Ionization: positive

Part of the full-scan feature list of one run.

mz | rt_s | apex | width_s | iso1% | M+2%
566.889 | 1038 | 2.6e1 | 2 | - | -
576.545 | 1039 | 7.4e1 | 28 | - | -
686.525 | 1039 | 6.5e1 | 6 | - | -
575.537 | 1039 | 5.2e1 | 6 | - | -
589.543 | 1039 | 5.1e1 | 17 | - | -
611.628 | 1039 | 5.0e1 | 8 | - | -
498.501 | 1039 | 3.2e1 | 9 | - | -
455.306 | 1039 | 2.3e1 | 3 | - | -
500.519 | 1039 | 2.2e1 | 4 | - | -
692.692 | 1039 | 7.8e1 | 5 | - | -
686.651 | 1039 | 6.4e1 | 7 | - | -
670.616 | 1039 | 5.2e1 | 12 | - | -
522.504 | 1039 | 4.8e1 | 9 | - | -
748.728 | 1039 | 4.7e1 | 4 | - | -
546.489 | 1039 | 3.5e1 | 9 | - | -
339.345 | 1039 | 3.3e1 | 6 | - | -
571.492 | 1039 | 2.9e1 | 16 | - | -
583.483 | 1039 | 2.3e1 | 4 | - | -
624.634 | 1040 | 8.3e1 | 4 | - | -
758.721 | 1040 | 4.4e1 | 5 | - | -
510.496 | 1040 | 4.2e1 | 12 | - | -
774.735 | 1040 | 3.4e1 | 3 | - | -
725.683 | 1040 | 3.3e1 | 5 | - | -
561.501 | 1040 | 3.1e1 | 6 | - | -
621.607 | 1040 | 7.1e1 | 7 | - | -
663.657 | 1040 | 6.9e1 | 19 | - | -
419.318 | 1040 | 6.5e1 | 9 | 41 | -
683.625 | 1040 | 5.5e1 | 8 | - | -
657.604 | 1040 | 5.2e1 | 11 | - | -
362.931 | 1040 | 4.6e1 | 13 | - | -
537.511 | 1040 | 3.8e1 | 15 | - | -
523.499 | 1040 | 3.1e1 | 9 | - | -
304.974 | 1040 | 2.7e1 | 6 | - | -
541.548 | 1040 | 2.5e1 | 9 | - | -
484.483 | 1040 | 2.5e1 | 10 | - | -
496.496 | 1040 | 2.3e1 | 6 | - | -
652.658 | 1041 | 8.4e1 | 10 | - | -
616.562 | 1041 | 7.1e1 | 6 | - | -
581.582 | 1041 | 6.8e1 | 8 | - | -
682.637 | 1041 | 5.2e1 | 5 | - | -
960.585 | 1041 | 4.6e1 | 5 | - | -
569.590 | 1041 | 3.4e1 | 5 | - | -
528.555 | 1041 | 2.6e1 | 5 | - | -
743.692 | 1041 | 2.5e1 | 4 | - | -
802.777 | 1041 | 2.4e1 | 8 | - | -
626.666 | 1041 | 2.4e1 | 3 | - | -
678.669 | 1041 | 8.0e1 | 10 | - | -
579.561 | 1041 | 5.5e1 | 4 | - | -
668.629 | 1041 | 5.1e1 | 4 | - | -
746.733 | 1041 | 5.0e1 | 5 | - | -
697.643 | 1041 | 4.0e1 | 4 | - | -
598.624 | 1041 | 3.7e1 | 6 | - | -
717.711 | 1041 | 3.4e1 | 4 | - | -
533.471 | 1041 | 3.1e1 | 8 | - | -
466.427 | 1041 | 2.2e1 | 5 | - | -
740.672 | 1041 | 2.2e1 | 4 | - | -
605.895 | 1041 | 2.0e1 | 7 | - | -
659.620 | 1042 | 6.3e1 | 11 | - | -
591.553 | 1042 | 6.3e1 | 6 | - | -
595.601 | 1042 | 5.7e1 | 5 | - | -
663.648 | 1042 | 5.6e1 | 9 | - | -
628.571 | 1042 | 5.6e1 | 12 | - | -
584.601 | 1042 | 5.2e1 | 6 | - | -
587.516 | 1042 | 4.4e1 | 3 | - | -
655.599 | 1042 | 3.9e1 | 6 | - | -
401.939 | 1042 | 3.2e1 | 4 | - | -
545.474 | 1042 | 2.8e1 | 6 | - | -
737.713 | 1042 | 2.8e1 | 6 | - | -
886.633 | 1042 | 2.7e1 | 5 | - | -
566.558 | 1042 | 8.2e1 | 4 | - | -
658.621 | 1042 | 7.8e1 | 8 | - | -
562.527 | 1042 | 6.9e1 | 4 | - | -
714.680 | 1042 | 4.8e1 | 11 | 74 | -
669.599 | 1042 | 4.3e1 | 3 | - | -
675.539 | 1042 | 3.2e1 | 6 | - | -
558.499 | 1042 | 3.1e1 | 3 | - | -
752.718 | 1042 | 3.0e1 | 4 | - | -
934.538 | 1042 | 2.6e1 | 4 | - | -
635.621 | 1043 | 7.3e1 | 4 | - | -
656.612 | 1043 | 7.1e1 | 13 | - | -
643.590 | 1043 | 5.4e1 | 10 | - | -
642.588 | 1043 | 5.3e1 | 8 | - | -
469.924 | 1043 | 3.8e1 | 11 | - | -
744.722 | 1043 | 3.6e1 | 8 | - | -
721.723 | 1043 | 3.4e1 | 5 | - | -
687.521 | 1043 | 2.5e1 | 5 | - | -
519.462 | 1043 | 2.1e1 | 3 | - | -
427.296 | 1043 | 2.0e1 | 7 | - | -
265.964 | 1043 | 8.5e1 | 22 | - | -
647.618 | 1043 | 7.2e1 | 19 | - | -
554.556 | 1043 | 7.1e1 | 2 | - | -
706.696 | 1043 | 6.8e1 | 14 | - | -
430.914 | 1043 | 6.7e1 | 20 | - | -
673.639 | 1043 | 5.9e1 | 11 | - | -
677.674 | 1043 | 5.1e1 | 6 | - | -
567.559 | 1043 | 5.1e1 | 3 | - | -
684.631 | 1043 | 5.0e1 | 23 | - | -
748.716 | 1043 | 4.3e1 | 3 | - | -
539.529 | 1043 | 3.9e1 | 20 | - | -
699.641 | 1043 | 3.8e1 | 6 | - | -
763.738 | 1043 | 2.3e1 | 4 | - | -
632.599 | 1044 | 8.5e1 | 4 | - | -
680.667 | 1044 | 6.8e1 | 4 | - | -
704.686 | 1044 | 6.6e1 | 8 | - | -
637.633 | 1044 | 6.4e1 | 5 | - | -
574.532 | 1044 | 5.8e1 | 8 | - | -
563.527 | 1044 | 5.7e1 | 29 | - | -
526.530 | 1044 | 4.7e1 | 8 | - | -
560.511 | 1044 | 4.5e1 | 14 | - | -
549.515 | 1044 | 3.8e1 | 5 | - | -
612.640 | 1044 | 2.9e1 | 3 | - | -
751.716 | 1044 | 2.5e1 | 6 | - | -
186.150 | 1044 | 2.3e1 | 16 | - | -
158.966 | 1044 | 7.0e1 | 13 | - | -
538.533 | 1044 | 6.6e1 | 26 | - | -
718.699 | 1044 | 6.1e1 | 6 | - | -
700.666 | 1044 | 5.6e1 | 5 | 67 | -
623.444 | 1044 | 5.2e1 | 16 | - | -
734.709 | 1044 | 5.1e1 | 5 | - | -
583.593 | 1044 | 4.1e1 | 5 | - | -
146.983 | 1044 | 3.1e1 | 25 | - | -
487.368 | 1044 | 2.9e1 | 4 | - | -
742.725 | 1044 | 2.2e1 | 4 | - | -
688.659 | 1045 | 7.2e1 | 4 | - | -
628.578 | 1045 | 6.3e1 | 17 | - | -
681.619 | 1045 | 4.8e1 | 4 | - | -
754.708 | 1045 | 3.1e1 | 7 | - | -
695.723 | 1045 | 2.7e1 | 3 | - | -
511.496 | 1045 | 2.2e1 | 7 | - | -
338.340 | 1045 | 8.4e1 | 7 | - | -
609.607 | 1045 | 6.9e1 | 25 | - | -
691.668 | 1045 | 5.2e1 | 9 | - | -
326.344 | 1045 | 4.3e1 | 3 | - | -
569.584 | 1045 | 3.5e1 | 6 | - | -
546.501 | 1045 | 3.5e1 | 4 | - | -
713.666 | 1045 | 2.6e1 | 9 | - | -
674.655 | 1046 | 7.3e1 | 5 | - | -
690.681 | 1046 | 7.0e1 | 5 | - | -
1001.473 | 1046 | 6.9e1 | 5 | 63 | -
839.452 | 1046 | 6.0e1 | 3 | - | -
661.635 | 1046 | 5.6e1 | 3 | - | -
556.573 | 1046 | 3.5e1 | 13 | - | -
506.462 | 1046 | 2.6e1 | 11 | - | -
837.539 | 1046 | 2.3e1 | 4 | - | -
905.513 | 1046 | 8.0e1 | 4 | 34 | -
651.648 | 1046 | 7.4e1 | 6 | - | -
933.509 | 1046 | 6.3e1 | 4 | 50 | 42
581.573 | 1046 | 5.9e1 | 6 | - | -
548.520 | 1046 | 5.3e1 | 9 | - | -
759.396 | 1046 | 4.7e1 | 5 | - | -
534.498 | 1046 | 4.5e1 | 9 | - | -
1222.773 | 1046 | 4.2e1 | 4 | - | -
830.597 | 1046 | 4.1e1 | 5 | - | -
541.560 | 1046 | 2.7e1 | 4 | - | -
1069.465 | 1046 | 2.6e1 | 3 | - | -
725.410 | 1047 | 8.6e1 | 3 | - | -
666.679 | 1047 | 8.6e1 | 6 | - | -
834.474 | 1047 | 8.1e1 | 3 | - | -
799.788 | 1047 | 6.8e1 | 3 | - | -
843.522 | 1047 | 6.1e1 | 2 | - | -
1221.751 | 1047 | 6.0e1 | 4 | 88 | -
736.713 | 1047 | 5.2e1 | 4 | - | -
627.551 | 1047 | 4.3e1 | 3 | - | -
584.614 | 1047 | 4.0e1 | 9 | - | -
596.614 | 1047 | 8.6e1 | 4 | - | -
524.513 | 1047 | 6.1e1 | 21 | - | -
756.719 | 1047 | 2.9e1 | 5 | - | -
591.555 | 1048 | 7.7e1 | 4 | - | -
616.572 | 1048 | 7.1e1 | 23 | - | -
657.597 | 1048 | 4.2e1 | 4 | - | -
735.703 | 1048 | 3.3e1 | 5 | - | -
545.476 | 1048 | 2.8e1 | 9 | - | -
487.360 | 1048 | 2.6e1 | 6 | - | -
624.638 | 1048 | 8.7e1 | 7 | - | -
692.691 | 1048 | 6.7e1 | 9 | - | -
675.638 | 1048 | 5.0e1 | 4 | - | -
512.522 | 1048 | 4.3e1 | 5 | - | -
573.519 | 1048 | 3.6e1 | 6 | - | -
182.192 | 1048 | 3.5e1 | 4 | - | -
579.554 | 1049 | 7.2e1 | 12 | - | -
588.545 | 1049 | 6.6e1 | 22 | - | -
656.605 | 1049 | 6.4e1 | 14 | 67 | -
554.561 | 1049 | 6.2e1 | 19 | - | -
716.686 | 1049 | 5.7e1 | 9 | - | -
661.626 | 1049 | 5.4e1 | 4 | - | -
722.692 | 1049 | 5.2e1 | 5 | - | -
626.563 | 1049 | 5.0e1 | 5 | - | -
726.674 | 1049 | 3.8e1 | 4 | - | -
523.502 | 1049 | 3.7e1 | 4 | - | -
532.479 | 1049 | 3.6e1 | 10 | - | -
533.471 | 1049 | 2.7e1 | 5 | - | -
770.715 | 1049 | 2.6e1 | 4 | - | -
442.307 | 1049 | 2.2e1 | 3 | - | -
552.541 | 1049 | 7.6e1 | 6 | 58 | -
686.647 | 1049 | 6.7e1 | 12 | - | -
605.579 | 1049 | 6.1e1 | 5 | - | -
645.612 | 1049 | 5.9e1 | 5 | - | -
577.548 | 1049 | 5.8e1 | 11 | - | -
586.538 | 1049 | 4.5e1 | 4 | - | -
570.585 | 1049 | 4.2e1 | 10 | - | -
